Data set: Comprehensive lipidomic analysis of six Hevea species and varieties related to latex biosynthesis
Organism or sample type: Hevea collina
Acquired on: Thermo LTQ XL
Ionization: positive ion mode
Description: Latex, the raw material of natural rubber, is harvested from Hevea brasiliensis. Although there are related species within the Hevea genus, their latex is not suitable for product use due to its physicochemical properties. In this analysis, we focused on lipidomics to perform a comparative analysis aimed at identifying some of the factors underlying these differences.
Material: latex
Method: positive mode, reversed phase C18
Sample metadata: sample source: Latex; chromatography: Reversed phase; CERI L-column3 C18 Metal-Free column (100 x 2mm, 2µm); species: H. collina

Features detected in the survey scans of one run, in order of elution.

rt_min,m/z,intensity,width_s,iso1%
3.37,281.1,6.6e3,6,-
3.41,359.0,4.2e3,3,-
3.43,341.1,3.0e3,3,-
3.44,453.2,2.7e3,9,-
3.46,223.1,2.2e3,5,-
3.47,438.2,3.9e3,16,-
3.48,281.1,5.1e3,32,-
3.61,219.2,1.7e3,8,-
3.63,429.1,5.5e3,30,-
3.63,1315.2,2.0e3,3,-
3.66,503.1,1.8e3,6,-
3.68,359.0,4.4e3,80,-
3.68,438.2,2.7e3,16,-
3.70,415.2,6.7e3,3,-
3.75,415.2,4.6e3,5,-
3.75,341.1,3.8e3,8,-
3.80,1163.6,2.2e3,6,-
3.83,415.2,5.6e3,5,-
3.88,223.1,3.7e3,15,-
3.88,225.0,1.9e3,14,-
3.89,1146.6,3.0e3,12,-
3.92,415.2,5.4e3,9,-
3.92,281.1,4.2e3,17,-
3.96,429.1,5.0e3,13,-
3.99,299.1,6.0e3,51,-
4.02,221.1,4.4e3,20,-
4.02,219.0,2.1e3,5,-
4.04,341.1,4.8e3,15,-
4.09,416.1,1.6e3,8,-
4.24,415.0,5.4e3,10,-
4.25,503.1,3.1e3,52,-
4.26,219.1,2.3e3,13,-
4.32,1146.6,2.0e3,5,-
4.35,209.1,1.4e3,7,-
4.37,1163.6,1.9e3,8,-
4.44,225.0,2.1e3,8,-
4.47,341.1,3.2e3,6,-
4.47,1146.6,2.2e3,7,-
4.47,203.2,1.9e3,6,-
4.48,1129.9,5.6e3,21,-
4.53,341.1,2.8e3,8,-
4.61,1163.7,1.8e3,7,-
4.62,225.0,2.2e3,6,-
4.66,299.1,5.5e3,27,-
4.66,223.1,2.6e3,17,-
4.71,341.1,3.5e3,6,-
4.74,281.1,5.5e3,37,-
4.74,221.1,4.7e3,36,-
4.75,415.0,6.2e3,51,-
4.78,503.1,3.7e3,75,-
4.78,281.1,2.0e3,4,-
4.82,341.1,3.4e3,6,-
4.84,341.1,3.0e3,6,-
4.85,223.1,2.5e3,6,-
4.85,203.2,2.0e3,6,-
4.87,219.2,1.7e3,8,-
4.97,341.1,3.1e3,5,-
5.06,341.1,3.5e3,4,-
5.09,223.1,3.2e3,9,-
5.12,1129.9,6.0e3,34,-
5.17,1146.6,2.3e3,14,-
5.19,503.1,4.1e3,36,-
5.19,341.1,3.8e3,6,-
5.21,223.1,2.7e3,8,-
5.23,299.1,5.9e3,45,-
5.23,415.1,5.6e3,4,-
5.27,359.0,4.0e3,33,-
5.30,219.2,2.1e3,4,-
5.32,225.0,2.8e3,9,-
5.33,415.0,5.9e3,7,-
5.45,503.1,3.8e3,42,-
5.45,221.1,3.8e3,12,-
5.47,219.1,2.6e3,9,-
5.48,341.1,4.5e3,8,-
5.48,281.1,4.1e3,7,-
5.49,429.1,4.3e3,10,-
5.49,322.1,1.6e3,8,-
5.56,415.0,6.6e3,74,-
5.60,341.1,3.5e3,10,-
5.60,209.2,1.6e3,5,-
5.62,221.1,4.6e3,10,-
5.62,225.0,2.8e3,14,-
5.62,1146.6,2.5e3,7,-
5.68,299.1,5.3e3,14,-
5.74,219.2,2.2e3,8,-
5.75,341.1,4.3e3,14,-
5.78,503.1,3.4e3,26,-
5.87,1106.7,3.7e3,142,-
5.88,281.1,3.1e3,7,-
5.90,1146.6,2.8e3,32,-
5.91,341.1,4.3e3,6,-
5.97,429.1,4.4e3,6,-
5.99,359.0,4.3e3,46,-
6.01,341.1,4.7e3,7,-
6.03,1129.9,6.1e3,57,-
6.09,503.1,4.5e3,25,-
6.11,221.1,4.6e3,27,-
6.11,429.1,4.3e3,17,-
6.14,341.1,3.9e3,11,-
6.14,219.2,2.7e3,6,-
